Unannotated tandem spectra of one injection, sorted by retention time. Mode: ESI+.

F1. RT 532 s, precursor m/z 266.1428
m_z: [100.1119, 124.0836, 125.0897, 126.0959, 225.1954, 266.1425]
RelativeIntensity: [63, 51, 999, 374, 294, 110]

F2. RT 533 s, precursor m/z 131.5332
m_z: [78.9986, 79.0177, 84.0443, 85.0475, 86.0962, 88.0040, 97.0093, 100.0140, 111.0200, 115.9638, 116.9719]
RelativeIntensity: [44, 30, 24, 46, 120, 999, 469, 43, 56, 174, 43]

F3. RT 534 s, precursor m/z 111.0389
m_z: [55.0546, 56.9650, 60.0445, 69.0336, 87.0042, 88.0041, 97.0094]
RelativeIntensity: [46, 90, 66, 46, 70, 911, 999]

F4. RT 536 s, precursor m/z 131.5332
m_z: [78.9986, 79.0177, 85.0475, 86.0962, 88.0040, 97.0093, 100.0140, 111.0200, 115.9638, 116.9718]
RelativeIntensity: [50, 26, 38, 122, 999, 473, 44, 55, 177, 48]

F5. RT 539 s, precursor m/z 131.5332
m_z: [78.9986, 79.0177, 85.0476, 86.0963, 88.0041, 97.0094, 100.0140, 111.0201, 115.9639, 116.9719]
RelativeIntensity: [44, 27, 39, 127, 999, 485, 42, 54, 181, 45]

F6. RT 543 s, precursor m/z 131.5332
m_z: [78.9986, 79.0177, 85.0475, 86.0963, 88.0040, 97.0094, 100.0141, 111.0200, 115.9638, 116.9718]
RelativeIntensity: [46, 30, 36, 116, 999, 469, 41, 56, 166, 44]

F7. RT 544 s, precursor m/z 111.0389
m_z: [60.0446, 83.0488, 87.0040, 88.0042, 97.0094]
RelativeIntensity: [40, 58, 190, 999, 799]

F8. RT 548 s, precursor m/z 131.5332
m_z: [78.9987, 79.0177, 85.0476, 86.0963, 88.0041, 97.0094, 100.0140, 111.0200, 115.9639, 116.9719]
RelativeIntensity: [44, 29, 38, 109, 999, 477, 40, 53, 176, 47]

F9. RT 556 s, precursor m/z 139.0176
m_z: [56.9650, 79.0211, 94.0649, 97.9912, 121.0395, 122.0679]
RelativeIntensity: [999, 33, 58, 83, 23, 123]

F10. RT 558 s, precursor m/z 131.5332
m_z: [78.9986, 79.0177, 85.0475, 86.0963, 88.0040, 97.0093, 100.0140, 111.0200, 115.9638, 116.9719]
RelativeIntensity: [44, 25, 35, 100, 999, 463, 39, 51, 183, 44]

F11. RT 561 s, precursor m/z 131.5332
m_z: [78.9986, 79.0177, 85.0476, 86.0963, 88.0041, 97.0094, 100.0140, 111.0200, 115.9639, 116.9719]
RelativeIntensity: [38, 23, 37, 103, 999, 482, 43, 49, 169, 44]

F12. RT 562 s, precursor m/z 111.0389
m_z: [55.0543, 56.9650, 60.0444, 77.0129, 78.9987, 79.0179, 83.0489, 87.0040, 88.0041, 97.0094, 99.0136, 100.0108, 106.0147]
RelativeIntensity: [36, 86, 50, 33, 29, 37, 87, 168, 999, 662, 35, 61, 45]

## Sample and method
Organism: Nicotiana benthamiana
Mass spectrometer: Q Exactive
Preparation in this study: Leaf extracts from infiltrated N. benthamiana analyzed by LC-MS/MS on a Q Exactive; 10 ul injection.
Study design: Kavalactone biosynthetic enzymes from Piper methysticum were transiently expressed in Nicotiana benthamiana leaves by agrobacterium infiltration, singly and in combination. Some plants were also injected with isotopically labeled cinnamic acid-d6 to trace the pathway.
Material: leaf
Genotype: expressing PmSPS1, PmSPS2 and PmOMT4
Treatment: cinnamic acid-d6 injection
Data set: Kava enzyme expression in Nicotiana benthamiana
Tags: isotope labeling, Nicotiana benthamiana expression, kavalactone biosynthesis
